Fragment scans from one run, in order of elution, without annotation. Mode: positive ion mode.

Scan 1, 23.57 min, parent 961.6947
Big peaks, >50%: 961.6949 | Small peaks, <10%: 226.9521 / 90.9768 / 681.4542

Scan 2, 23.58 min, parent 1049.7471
Big peaks, >50%: 1049.7476 | Small peaks, <10%: 769.5070 / 770.5113 / 226.9511 / 841.5262

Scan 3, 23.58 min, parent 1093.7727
Big peaks, >50%: 1093.7740 | Small peaks, <10%: 813.5367 / 226.9534 / 814.5352 / 90.9764

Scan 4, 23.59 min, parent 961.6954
Big peaks, >50%: 961.6960 | Small peaks, <10%: 226.9516

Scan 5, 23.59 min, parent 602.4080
Big peaks, >50%: 602.4083 | Small peaks, <10%: 265.9633 / 226.9518

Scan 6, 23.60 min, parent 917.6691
Big peaks, >50%: 917.6685 | Small peaks, <10%: 226.9529

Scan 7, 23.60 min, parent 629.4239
Big peaks, >50%: 629.4247 | Small peaks, <10%: 549.3516 / 557.3494 / 627.5180 / 549.8530 / 227.2012 / 598.4002 / 309.2801 / 557.8489

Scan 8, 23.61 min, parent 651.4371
Big peaks, >50%: 651.4370 | Small peaks, <10%: 571.3656 / 649.4485 / 227.2005 / 579.3610 / 571.8656 / 579.8613 / 309.2786

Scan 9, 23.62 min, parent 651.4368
Big peaks, >50%: 651.4371 | Small peaks, <10%: 571.3635 / 227.2015 / 579.3625 / 579.8610 / 649.4489 / 571.8683 / 309.2810 / 580.3641

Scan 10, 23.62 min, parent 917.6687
Big peaks, >50%: 917.6689

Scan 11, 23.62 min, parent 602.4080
Big peaks, >50%: 602.4083 | Small peaks, <10%: 599.9008

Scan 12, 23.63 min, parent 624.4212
Big peaks, >50%: 624.4213 | Small peaks, <10%: 227.2013 / 622.4318

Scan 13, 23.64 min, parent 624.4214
Big peaks, >50%: 624.4207 | Small peaks, <10%: 623.4160

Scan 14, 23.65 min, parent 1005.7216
Big peaks, >50%: 1005.7206 | Small peaks, <10%: 723.4659

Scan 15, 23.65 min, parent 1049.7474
Big peaks, >50%: 1049.7466 | Small peaks, <10%: 771.5219 / 767.4899 / 772.5255 / 843.5411 / 90.9772 / 839.5161

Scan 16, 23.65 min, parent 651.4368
Big peaks, >50%: 651.4374 | Small peaks, <10%: 571.3633 / 571.8659 / 579.3610 / 579.8618 / 649.4501 / 227.2025 / 572.3688 / 580.3604 / 580.8973

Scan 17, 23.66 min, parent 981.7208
Big peaks, >50%: 981.7213 | Mid-size peaks, 10-50%: 979.7057

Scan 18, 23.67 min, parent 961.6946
Big peaks, >50%: 961.6954

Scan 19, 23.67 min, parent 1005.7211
Big peaks, >50%: 1005.7211 | Small peaks, <10%: 727.4959 / 723.4651 / 799.5159

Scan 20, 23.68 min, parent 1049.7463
Big peaks, >50%: 1049.7482 | Small peaks, <10%: 771.5228 / 767.4895 / 839.5128

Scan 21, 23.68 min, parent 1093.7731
Big peaks, >50%: 1093.7736 | Small peaks, <10%: 811.5173 / 815.5508 / 816.5498 / 158.9642

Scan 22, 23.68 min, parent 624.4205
Big peaks, >50%: 624.4219 | Small peaks, <10%: 590.4075 / 590.9091 / 591.4145

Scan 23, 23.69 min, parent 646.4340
Big peaks, >50%: 646.4341 | Small peaks, <10%: 580.3965 / 612.4219 / 580.8975 / 612.9247 / 307.2643 / 581.3964

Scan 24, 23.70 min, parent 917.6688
Big peaks, >50%: 917.6694 | Small peaks, <10%: 226.9524 / 362.9275 / 90.9769 / 430.9152

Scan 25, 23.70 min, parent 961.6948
Big peaks, >50%: 961.6951 | Small peaks, <10%: 226.9513

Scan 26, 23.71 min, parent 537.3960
Big peaks, >50%: 537.3947 | Small peaks, <10%: 265.9627

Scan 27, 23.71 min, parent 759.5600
Big peaks, >50%: 759.5599 | Small peaks, <10%: 226.9514 / 624.4246 / 624.9219

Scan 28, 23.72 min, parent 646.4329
Big peaks, >50%: 646.4345 | Small peaks, <10%: 612.4213 / 612.9233 / 580.3949 / 580.8973 / 579.3612 / 307.2628 / 581.3993 / 571.3636

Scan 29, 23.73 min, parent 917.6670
Big peaks, >50%: 917.6691 | Small peaks, <10%: 226.9519 / 90.9767 / 362.9271 / 430.9165

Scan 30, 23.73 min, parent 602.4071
Big peaks, >50%: 602.4081 | Small peaks, <10%: 537.3962 / 226.9528 / 265.9636 / 599.9118

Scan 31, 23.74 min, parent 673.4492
Big peaks, >50%: 673.4507 | Small peaks, <10%: 593.3758 / 593.8773 / 601.8757 / 602.9104 / 537.3943 / 601.3751 / 265.9638 / 226.9514 / 671.5452 / 602.3762 / 603.4116 / 227.2002 / 129.9881 / 594.3809 / 603.9114

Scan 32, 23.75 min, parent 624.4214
Big peaks, >50%: 624.4209 | Small peaks, <10%: 621.9270 / 309.2793 / 588.4198

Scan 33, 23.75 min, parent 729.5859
Big peaks, >50%: 729.5861 | Small peaks, <10%: 624.9244 / 686.4415 / 226.9515 / 625.4261

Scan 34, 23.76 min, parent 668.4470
Big peaks, >50%: 668.4470 | Small peaks, <10%: 602.4083 / 634.4348 / 634.9348 / 602.9084 / 635.4376 / 603.4106 / 307.2637 / 226.9525 / 666.4552 / 227.2020 / 632.4462

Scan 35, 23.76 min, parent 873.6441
Big peaks, >50%: 873.6427 | Small peaks, <10%: 226.9521 / 90.9768 / 362.9275 / 668.4479 / 668.9490 / 430.9140

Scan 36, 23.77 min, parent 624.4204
Big peaks, >50%: 624.4207 | Small peaks, <10%: 621.9276 / 622.4303

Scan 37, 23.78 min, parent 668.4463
Big peaks, >50%: 668.4471 | Small peaks, <10%: 634.4338 / 634.9368 / 602.4078 / 602.9117 / 307.2638 / 635.4382 / 666.5343 / 632.9492 / 633.9249 / 632.4422

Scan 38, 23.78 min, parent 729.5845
Big peaks, >50%: 729.5847 | Small peaks, <10%: 686.4391 / 687.4402 / 624.9245 / 695.4624 / 695.9636 / 625.4246 / 688.4448 / 685.4332

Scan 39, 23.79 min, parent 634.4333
Big peaks, >50%: 634.4329 | Mid-size peaks, 10-50%: 632.4456 | Small peaks, <10%: 226.9517 / 602.4068 / 569.4534 / 90.9770 / 602.9091 / 362.9278 / 603.4073 / 558.3542 / 566.3522 / 598.3937 / 294.9391

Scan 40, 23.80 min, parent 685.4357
Big peaks, >50%: 685.4361 | Small peaks, <10%: 683.4769 / 682.9550

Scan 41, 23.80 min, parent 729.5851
Big peaks, >50%: 729.5855 | Mid-size peaks, 10-50%: 686.4387 | Small peaks, <10%: 687.4430 / 695.4639 / 688.4454 / 685.4360 / 695.9671 / 624.9247 / 696.4635

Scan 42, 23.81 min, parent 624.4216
Big peaks, >50%: 624.4208 | Small peaks, <10%: 621.9272 / 622.4311

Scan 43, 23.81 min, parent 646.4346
Big peaks, >50%: 646.4340 | Small peaks, <10%: 643.9409 / 644.4434 / 309.2800

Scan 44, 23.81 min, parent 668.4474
Big peaks, >50%: 668.4475 | Small peaks, <10%: 634.4361 / 634.9360 / 602.4067 / 601.3760 / 633.9257 / 633.4297 / 307.2645 / 666.5330 / 635.4391 / 602.9081 / 632.4464

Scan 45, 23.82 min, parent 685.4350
Big peaks, >50%: 685.4354 | Small peaks, <10%: 683.4803

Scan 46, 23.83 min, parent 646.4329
Big peaks, >50%: 646.4340 | Small peaks, <10%: 643.9409 / 644.4423 / 309.2805

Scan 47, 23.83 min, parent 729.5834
Big peaks, >50%: 729.5841 | Mid-size peaks, 10-50%: 686.4385 / 687.4410 | Small peaks, <10%: 685.4341 / 695.4630 / 688.4453 / 695.9651

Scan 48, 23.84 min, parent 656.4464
Big peaks, >50%: 656.4466 | Mid-size peaks, 10-50%: 654.4597 | Small peaks, <10%: 624.4200 / 624.9219 / 625.4225 / 588.3646 / 580.3712 / 588.8681 / 580.8709

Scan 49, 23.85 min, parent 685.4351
Big peaks, >50%: 685.4352 | Small peaks, <10%: 683.4797 / 307.2646

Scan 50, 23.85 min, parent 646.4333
Big peaks, >50%: 646.4342 | Small peaks, <10%: 643.9405 / 644.4437 / 309.2801

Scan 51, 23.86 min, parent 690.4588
Big peaks, >50%: 690.4601 | Small peaks, <10%: 656.4493 / 656.9500 / 624.4209 / 688.4451 / 624.9238 / 657.4498 / 307.2640 / 227.2007 / 308.2698 / 655.4398 / 654.4590 / 309.2770 / 625.4228

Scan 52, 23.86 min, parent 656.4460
Big peaks, >50%: 656.4470 | Small peaks, <10%: 654.4603 / 624.4216 / 624.9228 / 625.4235 / 588.3652 / 580.3666 / 620.4081

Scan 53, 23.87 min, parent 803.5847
Big peaks, >50%: 803.5848 | Small peaks, <10%: 668.4446 / 226.9519 / 668.9509

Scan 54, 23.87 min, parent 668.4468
Big peaks, >50%: 668.4464 | Small peaks, <10%: 309.2785 / 665.9526 / 666.4559 / 305.2475 / 633.4253

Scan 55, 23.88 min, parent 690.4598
Big peaks, >50%: 690.4588 | Small peaks, <10%: 656.4443 / 656.9456 / 624.4213 / 624.9209 / 307.2641 / 655.9404 / 623.3824 / 688.4462 / 657.4467 / 615.3876 / 655.4371 / 654.4597 / 309.2791 / 95.0860 / 227.2017 / 308.2659

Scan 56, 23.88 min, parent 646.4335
Big peaks, >50%: 646.4331 | Small peaks, <10%: 643.9410 / 644.4417 / 309.2793

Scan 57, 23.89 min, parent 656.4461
Big peaks, >50%: 656.4471 | Mid-size peaks, 10-50%: 654.4609 | Small peaks, <10%: 624.4202 / 624.9228 / 654.4329 / 654.9317 / 625.4256 / 620.9133 / 309.2801

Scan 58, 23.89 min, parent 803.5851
Big peaks, >50%: 803.5855 | Small peaks, <10%: 668.9496 / 668.4471 / 226.9512 / 669.4477

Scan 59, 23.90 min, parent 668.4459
Big peaks, >50%: 668.4468 | Small peaks, <10%: 309.2793 / 665.9546 / 305.2477 / 666.4581

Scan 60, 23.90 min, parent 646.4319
Big peaks, >50%: 646.4335 | Small peaks, <10%: 643.9398 / 309.2799

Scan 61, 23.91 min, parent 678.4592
Big peaks, >50%: 678.4599 | Mid-size peaks, 10-50%: 646.4334 / 646.9354 | Small peaks, <10%: 676.4732 / 676.9371 / 647.4365 / 676.4373 / 610.3792 / 602.3831 / 610.8820 / 602.8811 / 309.2777 / 647.9410

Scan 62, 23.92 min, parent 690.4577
Big peaks, >50%: 690.4605 | Small peaks, <10%: 656.4454 / 623.3865 / 655.4402 / 624.4218 / 615.3893 / 655.9376 / 656.9453 / 624.9197 / 307.2626 / 309.2795 / 688.4468

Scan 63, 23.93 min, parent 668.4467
Big peaks, >50%: 668.4468 | Small peaks, <10%: 665.9529 / 309.2793 / 666.4562 / 305.2480

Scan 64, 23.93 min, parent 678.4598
Big peaks, >50%: 678.4601 | Mid-size peaks, 10-50%: 646.4341 | Small peaks, <10%: 646.9370 / 676.4731 / 676.4395 / 676.9428 / 647.4380 / 610.3808 / 602.3831 / 309.2786 / 610.8806 / 602.8834 / 647.9424 / 226.9517 / 307.2624

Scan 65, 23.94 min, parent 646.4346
Big peaks, >50%: 646.4340 | Small peaks, <10%: 309.2790

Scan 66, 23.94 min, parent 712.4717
Big peaks, >50%: 712.4737 | Mid-size peaks, 10-50%: 678.4596 | Small peaks, <10%: 678.9623 / 646.4343 / 679.4634 / 307.2651 / 646.9366 / 227.2004 / 309.2779 / 677.9544 / 679.9629 / 676.4755 / 647.4402 / 637.4039 / 709.9783 / 677.4537 / 710.4871 / 226.9512

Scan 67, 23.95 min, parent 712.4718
Big peaks, >50%: 712.4732 | Small peaks, <10%: 678.4601 / 678.9622 / 307.2643 / 679.4645 / 646.4349 / 646.9344 / 227.2010 / 645.4008 / 677.4536 / 679.9624 / 309.2789 / 308.2682 / 677.9528 / 676.4774 / 710.4823 / 637.4034 / 647.4382

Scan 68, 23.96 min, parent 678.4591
Big peaks, >50%: 678.4603 | Small peaks, <10%: 646.4348 / 646.9360 / 676.4424 / 676.9426 / 676.4719 / 647.4385 / 309.2799 / 610.3794 / 602.3829

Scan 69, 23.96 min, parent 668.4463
Big peaks, >50%: 668.4471 | Small peaks, <10%: 665.9538 / 309.2793 / 666.4535 / 305.2481 / 226.9510 / 310.2841

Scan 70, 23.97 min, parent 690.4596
Big peaks, >50%: 690.4603 | Small peaks, <10%: 309.2795 / 655.4401 / 655.9393 / 687.9653 / 305.2483 / 688.4727 / 81.0695

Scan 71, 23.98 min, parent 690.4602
Big peaks, >50%: 690.4609 | Small peaks, <10%: 309.2797 / 305.2479 / 687.9659 / 310.2828 / 688.4688 / 655.4379 / 226.9521

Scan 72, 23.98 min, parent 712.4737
Big peaks, >50%: 712.4742 | Small peaks, <10%: 678.4592 / 678.9603 / 307.2639 / 645.4015 / 677.4520 / 646.4361 / 646.9370 / 309.2790 / 679.4618 / 637.4032 / 227.2013 / 677.9539 / 95.0857 / 710.4879 / 647.4393 / 679.9692

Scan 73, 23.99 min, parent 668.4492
Big peaks, >50%: 668.4465 | Small peaks, <10%: 309.2783 / 305.2493 / 665.9534

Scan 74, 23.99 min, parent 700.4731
Big peaks, >50%: 700.4728 | Mid-size peaks, 10-50%: 668.4471 / 668.9494 / 698.4496 / 226.9520 / 698.9501 / 90.9767 | Small peaks, <10%: 669.4502 / 698.4858 / 362.9269 / 632.3939 / 430.9133 / 624.3959 / 158.9650 / 632.8948 / 624.9006 / 669.9542 / 309.2802

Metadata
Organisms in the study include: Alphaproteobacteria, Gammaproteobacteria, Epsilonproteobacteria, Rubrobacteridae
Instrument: maXis
Preparation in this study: Cultures (100 mL, mostly ASW/HD 1:10) grown 3-5 days; biomass extracted with acetone, reconstituted in acetonitrile; UPLC C18 column, positive ESI, Bruker maXis HD QToF, data-dependent MS/MS.
Sample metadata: extract: acetone extract of biomass; material: bacterial cells; method: C18 reversed phase, positive ESI, maXis QToF
Project: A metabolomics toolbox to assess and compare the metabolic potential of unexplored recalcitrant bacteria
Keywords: recalcitrant bacteria, marine bacteria, soil bacteria, novel bacteria species
MassIVE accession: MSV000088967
